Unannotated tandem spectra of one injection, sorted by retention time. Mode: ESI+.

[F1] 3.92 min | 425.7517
'89.0585' '942'
'133.0838' '999'
'144.0766' '109'
'145.0155' '199'
'152.0547' '94'
'174.0697' '159'
'177.1102' '461'
'178.1145' '163'
'183.0762' '144'
'189.0423' '231'
'196.0841' '263'
'199.0912' '146'
'201.1114' '101'
'207.0532' '139'
'218.0974' '285'
'233.0713' '491'
'240.1120' '314'
'243.1217' '111'
'262.1255' '171'
'271.1286' '196'
'277.0959' '249'
'284.1437' '171'
'303.1134' '89'
'321.1160' '100'
'337.1600' '88'
'391.1809' '114'
'403.2065' '384'
'403.7079' '168'

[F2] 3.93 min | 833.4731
'133.0844' '24'
'831.4498' '33'
'833.4734' '999'

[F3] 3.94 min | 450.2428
'87.0426' '5'
'89.0585' '47'
'133.0840' '69'
'144.0750' '20'
'145.0164' '6'
'166.0877' '14'
'174.0712' '7'
'177.1107' '35'
'189.0418' '12'
'196.0848' '8'
'207.0514' '5'
'218.0986' '10'
'221.1367' '10'
'233.0683' '17'
'240.1113' '8'
'262.1247' '12'
'277.0957' '21'
'284.1376' '6'
'321.1198' '7'
'425.2218' '15'
'425.7218' '10'
'447.2333' '118'
'447.7359' '72'
'448.2344' '27'
'448.7371' '10'
'450.2424' '999'

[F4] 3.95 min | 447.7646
'89.0587' '733'
'133.0844' '999'
'134.0873' '115'
'144.0747' '408'
'145.0154' '61'
'166.0890' '68'
'174.0695' '91'
'177.1107' '444'
'189.0428' '149'
'196.0841' '182'
'207.0521' '101'
'218.0974' '154'
'221.1355' '136'
'233.0670' '382'
'240.1097' '175'
'251.0775' '79'
'262.1234' '148'
'277.0945' '251'
'284.1351' '86'
'306.1510' '65'
'321.1201' '114'
'375.2011' '58'
'391.1934' '58'
'425.2205' '284'
'425.7227' '124'

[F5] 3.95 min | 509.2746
'89.0578' '81'
'133.0846' '60'
'233.0711' '48'
'251.0813' '29'
'273.1326' '21'
'277.0979' '23'
'393.2071' '31'
'437.2334' '33'
'449.2351' '37'
'450.7505' '27'
'466.2119' '21'
'482.2634' '26'
'506.2640' '99'
'506.7643' '84'
'507.2706' '77'
'507.7682' '35'
'509.2740' '999'

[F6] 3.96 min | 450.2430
'89.0587' '58'
'133.0842' '68'
'144.0748' '25'
'145.0149' '8'
'161.0628' '11'
'166.0870' '10'
'174.0693' '11'
'177.1096' '51'
'189.0411' '13'
'196.0835' '15'
'207.0544' '13'
'218.0981' '9'
'221.1373' '14'
'233.0696' '27'
'240.1076' '13'
'251.0760' '16'
'259.0854' '7'
'262.1255' '9'
'277.0932' '18'
'293.1407' '7'
'303.1074' '7'
'321.1248' '7'
'425.2225' '10'
'435.2185' '7'
'447.2328' '120'
'447.7371' '89'
'448.2351' '12'
'450.2426' '999'

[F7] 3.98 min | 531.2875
'89.0578' '26'
'133.0843' '23'
'144.0755' '8'
'177.1100' '7'
'217.1056' '5'
'221.1347' '5'
'233.0658' '12'
'261.1314' '7'
'277.0941' '11'
'305.1569' '10'
'317.1528' '5'
'349.1828' '19'
'361.1844' '5'
'393.2077' '13'
'405.2059' '11'
'437.2380' '33'
'449.2341' '10'
'481.2608' '29'
'482.2717' '7'
'493.2580' '11'
'506.2650' '18'
'525.2917' '11'
'528.2790' '113'
'528.7811' '81'
'529.2808' '36'
'529.7874' '8'
'531.2880' '999'

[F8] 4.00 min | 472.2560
'89.0589' '49'
'133.0841' '49'
'144.0752' '22'
'166.0879' '10'
'177.1111' '38'
'189.0416' '9'
'218.0979' '10'
'221.1385' '9'
'233.0678' '15'
'240.1104' '8'
'251.0819' '6'
'262.1257' '7'
'277.0918' '16'
'284.1359' '6'
'391.1946' '5'
'447.2354' '11'
'447.7412' '6'
'469.2477' '98'
'469.7482' '64'
'470.2496' '20'
'470.7502' '5'
'472.2557' '999'

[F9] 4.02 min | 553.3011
'89.0585' '22'
'133.0843' '20'
'134.0871' '6'
'144.0748' '8'
'166.0881' '7'
'177.1092' '8'
'277.0945' '9'
'305.1548' '12'
'349.1858' '13'
'361.1794' '6'
'393.2100' '15'
'405.2093' '7'
'437.2346' '25'
'449.2322' '11'
'481.2599' '23'
'482.2642' '10'
'493.2606' '13'
'525.2877' '19'
'526.2891' '5'
'528.2811' '9'
'537.2874' '15'
'550.2919' '102'
'550.7945' '66'
'551.2932' '37'
'551.7985' '8'
'553.3007' '999'

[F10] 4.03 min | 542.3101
'89.0588' '917'
'101.0583' '154'
'131.0687' '80'
'133.0842' '999'
'144.0729' '74'
'166.0894' '97'
'177.1121' '434'
'217.1043' '83'
'261.1293' '271'
'305.1559' '162'
'317.1573' '152'
'349.1820' '222'
'350.1860' '77'
'361.1815' '102'
'375.1999' '72'
'393.2077' '308'
'394.2092' '125'
'405.2097' '297'
'406.2138' '80'
'419.2216' '90'
'437.2339' '434'
'438.2415' '221'
'449.2365' '187'
'472.7584' '114'
'481.2587' '549'
'482.2631' '149'
'493.2630' '506'
'494.2702' '85'
'525.2880' '524'
'526.3019' '77'
'537.2880' '383'
'538.2949' '97'
'539.2958' '74'

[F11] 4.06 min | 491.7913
'89.0581' '357'
'133.0850' '999'
'144.0751' '300'
'145.0173' '74'
'166.0863' '182'
'177.1114' '304'
'188.1003' '83'
'196.0844' '95'
'205.0921' '76'
'221.1359' '92'
'233.0701' '103'
'240.1089' '111'
'251.0773' '86'
'262.1240' '139'
'277.0930' '114'
'321.1205' '118'
'393.2087' '74'
'409.1827' '75'
'435.2101' '69'
'469.2471' '116'
'490.2596' '78'

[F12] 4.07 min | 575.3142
'89.0589' '28'
'133.0843' '50'
'145.0805' '7'
'177.1094' '16'
'217.1054' '6'
'221.1385' '5'
'233.0671' '11'
'251.0749' '5'
'305.1508' '8'
'349.1841' '13'
'350.1837' '7'
'361.1847' '8'
'393.2048' '12'
'405.2139' '7'
'409.1800' '6'
'437.2306' '20'
'438.2291' '5'
'449.2343' '11'
'481.2628' '30'
'493.2574' '11'
'507.2752' '7'
'525.2878' '16'
'526.2900' '8'
'537.2888' '16'
'550.2968' '6'
'550.7972' '6'
'569.3165' '19'
'570.3198' '7'
'572.3054' '78'
'572.8065' '69'
'573.3087' '40'
'573.8138' '8'
'575.3139' '999'

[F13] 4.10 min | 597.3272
'89.0585' '24'
'133.0845' '37'
'177.1107' '9'
'261.1286' '6'
'305.1552' '6'
'349.1806' '12'
'350.1838' '5'
'393.2085' '13'
'394.2126' '5'
'405.2078' '5'
'437.2361' '18'
'438.2337' '8'
'449.2275' '5'
'481.2622' '25'
'482.2654' '6'
'493.2592' '9'
'525.2878' '27'
'526.2952' '5'
'537.2875' '13'
'569.3124' '15'
'570.3131' '7'
'572.3044' '12'
'581.3149' '12'
'594.3181' '112'
'594.8199' '59'
'595.3198' '26'
'595.8217' '12'
'597.3270' '999'

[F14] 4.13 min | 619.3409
'89.0584' '27'
'133.0845' '32'
'177.1105' '11'
'269.9359' '12'
'289.9419' '13'
'290.9250' '9'
'329.9564' '11'
'331.9532' '27'
'349.1802' '9'
'351.9602' '20'
'353.9531' '10'
'373.9625' '9'
'393.2075' '16'
'393.9708' '45'
'413.9766' '26'
'415.9721' '28'
'437.2354' '20'
'455.9878' '36'
'457.9821' '13'
'475.9937' '42'
'477.9894' '81'
'481.2631' '25'
'493.2597' '12'
'525.2868' '23'
'537.2878' '12'
'540.0057' '193'
'541.0057' '13'
'558.0170' '66'
'569.3130' '17'
'581.3149' '12'
'613.3411' '10'
'616.3322' '96'
'616.8324' '63'
'617.3355' '28'
'617.8386' '10'
'619.3409' '999'

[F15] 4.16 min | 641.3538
'89.0580' '24'
'133.0843' '33'
'144.0749' '9'
'166.0877' '5'
'177.1111' '10'
'349.1803' '7'
'393.2076' '12'
'437.2342' '17'
'481.2597' '20'
'493.2610' '8'
'525.2885' '20'
'537.2837' '10'
'569.3126' '17'
'570.3151' '9'
'581.3130' '9'
'613.3392' '10'
'625.3369' '10'
'638.3445' '80'
'638.8473' '52'
'639.3464' '26'
'639.8532' '8'
'641.3536' '999'

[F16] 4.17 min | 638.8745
'89.0583' '861'
'101.0574' '143'
'133.0842' '999'
'134.0874' '147'
'144.0752' '188'
'145.0844' '97'
'166.0884' '111'
'177.1099' '424'
'221.1371' '83'
'261.1292' '84'
'305.1579' '154'
'349.1800' '301'
'361.1788' '95'
'393.2110' '270'
'437.2354' '311'
'438.2403' '88'
'449.2333' '169'
'481.2622' '444'
'482.2662' '130'
'493.2606' '93'
'525.2859' '478'
'526.2903' '129'
'537.2969' '118'
'569.3173' '393'
'581.3157' '209'
'602.0157' '83'
'613.3421' '291'
'614.3420' '92'
'625.3414' '185'

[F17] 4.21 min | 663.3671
'89.0584' '36'
'133.0846' '36'
'144.0754' '11'
'166.0867' '6'
'177.1107' '17'
'188.1012' '5'
'305.1547' '10'
'349.1821' '11'
'393.2112' '10'
'405.2110' '8'
'437.2308' '15'
'449.2317' '6'
'481.2631' '18'
'493.2593' '8'
'525.2880' '19'
'537.2883' '12'
'569.3124' '20'
'570.3112' '6'
'581.3121' '10'
'613.3412' '18'
'625.3377' '7'
'657.3640' '9'
'660.3604' '84'
'660.8591' '53'
'661.3593' '18'
'661.8644' '10'
'663.3668' '999'

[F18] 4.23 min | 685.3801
'89.0586' '40'
'133.0842' '45'
'144.0749' '12'
'166.0888' '7'
'177.1120' '14'
'305.1565' '6'
'349.1828' '9'
'393.2078' '15'
'437.2365' '14'
'481.2600' '17'
'482.2645' '5'
'493.2608' '5'
'525.2845' '20'
'526.2917' '6'
'537.2839' '10'
'569.3138' '25'
'570.3156' '6'
'581.3132' '11'
'613.3404' '16'
'625.3430' '7'
'657.3663' '17'
'669.3663' '11'
'682.3722' '85'
'682.8715' '51'
'683.3744' '24'
'683.8788' '9'
'685.3799' '999'

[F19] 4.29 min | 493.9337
'89.0583' '163'
'133.0835' '140'
'144.0765' '62'
'177.1102' '77'
'189.0447' '37'
'233.0706' '51'
'277.0951' '74'
'349.1821' '34'
'361.1875' '35'
'393.2047' '47'
'405.2092' '36'
'435.2191' '34'
'437.2355' '90'
'449.2300' '40'
'481.2607' '60'
'491.9267' '441'
'492.2625' '379'
'493.9332' '999'

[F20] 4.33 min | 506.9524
'89.0586' '760'
'102.0656' '120'
'133.0847' '999'
'144.0760' '110'
'145.0828' '215'
'177.1111' '513'
'233.0677' '136'
'277.0971' '155'
'349.1830' '201'
'393.2107' '255'
'405.2092' '134'
'437.2341' '257'
'438.2497' '113'
'449.2317' '163'
'463.2525' '112'
'481.2601' '584'
'482.2662' '117'
'493.2592' '210'

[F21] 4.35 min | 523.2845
'89.0580' '104'
'133.0838' '137'
'144.0742' '48'
'177.1088' '84'
'189.0417' '27'
'207.0554' '35'
'233.0691' '50'
'277.0936' '33'
'321.1195' '27'
'405.2083' '31'
'437.2344' '26'
'449.2388' '35'
'463.2516' '32'
'481.2631' '71'
'493.2594' '68'
'507.2711' '26'
'521.2788' '390'
'521.6146' '295'
'523.2846' '999'

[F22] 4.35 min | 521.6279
'89.0588' '529'
'133.0840' '999'
'144.0753' '245'
'177.1136' '311'
'233.0669' '133'
'277.0954' '182'
'305.1582' '140'
'349.1822' '123'
'361.1790' '126'
'393.2112' '312'
'405.2090' '247'
'437.2362' '339'
'449.2332' '174'
'481.2596' '342'
'482.2597' '121'
'493.2617' '367'

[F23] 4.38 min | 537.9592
'89.0585' '130'
'124.0781' '38'
'133.0843' '144'
'177.1096' '152'
'189.0400' '30'
'277.0935' '62'
'349.1786' '29'
'391.1643' '35'
'405.2094' '42'
'437.2344' '34'
'449.2367' '50'
'463.2464' '39'
'481.2607' '76'
'493.2665' '46'
'525.2888' '98'
'535.9515' '527'
'536.2896' '397'
'537.9598' '999'

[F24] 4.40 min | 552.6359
'89.0575' '113'
'124.0777' '40'
'133.0845' '282'
'144.0755' '77'
'177.1102' '207'
'189.0465' '35'
'233.0659' '27'
'251.0774' '33'
'277.0957' '47'
'321.1250' '25'
'393.2113' '44'
'437.2369' '66'
'449.2348' '25'
'481.2673' '84'
'482.2570' '32'
'493.2557' '58'
'525.2896' '82'
'526.2917' '29'
'537.2886' '38'
'550.6295' '316'
'550.9634' '276'
'552.6352' '999'

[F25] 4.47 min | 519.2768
'80.9471' '49'
'89.0596' '50'
'133.0840' '74'
'519.2797' '999'

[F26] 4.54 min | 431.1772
'124.9360' '156'
'185.1134' '44'
'287.0622' '137'
'288.0644' '8'
'375.1147' '5'
'425.1586' '9'
'429.1525' '6'
'431.1768' '999'

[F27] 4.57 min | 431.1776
'124.9361' '124'
'149.0212' '9'
'185.1120' '41'
'287.0614' '137'
'415.2314' '11'
'431.1772' '999'

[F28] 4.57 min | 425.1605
'136.9288' '45'
'171.0970' '90'
'175.0617' '44'
'180.9600' '61'
'224.9816' '38'
'265.0471' '87'
'275.0978' '49'
'281.0427' '249'
'299.0561' '207'
'307.0630' '52'
'325.0709' '64'
'351.0886' '41'
'369.1046' '41'
'425.1596' '999'

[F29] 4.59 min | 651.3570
'133.0840' '13'
'525.2922' '6'
'613.3384' '8'
'651.3559' '999'

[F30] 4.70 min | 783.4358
'133.0840' '7'
'215.1239' '18'
'216.1264' '6'
'239.1630' '6'
'241.1413' '8'
'781.4568' '9'
'783.4362' '999'

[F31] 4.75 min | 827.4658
'825.4487' '31'
'827.4659' '999'

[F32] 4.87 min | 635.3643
'160.0770' '48'
'199.1316' '125'
'633.3492' '51'
'633.3972' '58'
'635.3608' '999'

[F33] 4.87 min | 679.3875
'133.0837' '77'
'181.1231' '22'
'199.1318' '56'
'200.1346' '24'
'215.1256' '158'
'676.8690' '26'
'679.3881' '999'

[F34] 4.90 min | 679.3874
'89.0580' '32'
'133.0872' '38'
'160.0762' '29'
'199.1318' '153'
'215.1275' '35'
'505.1665' '27'
'527.1433' '32'
'545.1547' '56'
'622.0187' '26'
'679.3880' '999'

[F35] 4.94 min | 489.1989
'489.1988' '999'

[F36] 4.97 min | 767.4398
'133.0852' '47'
'137.0948' '36'
'199.1307' '199'
'767.4388' '999'

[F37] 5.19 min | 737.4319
'89.0586' '48'
'213.1470' '111'
'214.1505' '45'
'737.4289' '999'

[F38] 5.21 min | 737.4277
'133.0856' '54'
'213.1451' '227'
'737.4283' '999'

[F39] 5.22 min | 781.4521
'213.1482' '91'
'781.4559' '999'

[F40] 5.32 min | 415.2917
'371.1483' '15'
'372.1527' '9'
'386.1609' '35'
'387.1723' '19'
'415.2929' '999'

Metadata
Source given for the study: Marine Sediment
Mass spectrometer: impact
Material: marine reef sediment
Extract: 50% methanol
Method: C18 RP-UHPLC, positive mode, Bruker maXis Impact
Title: SEED Sediment Samples Dec 2018
Keywords: Marine Sediment, Reef, Soil
Repository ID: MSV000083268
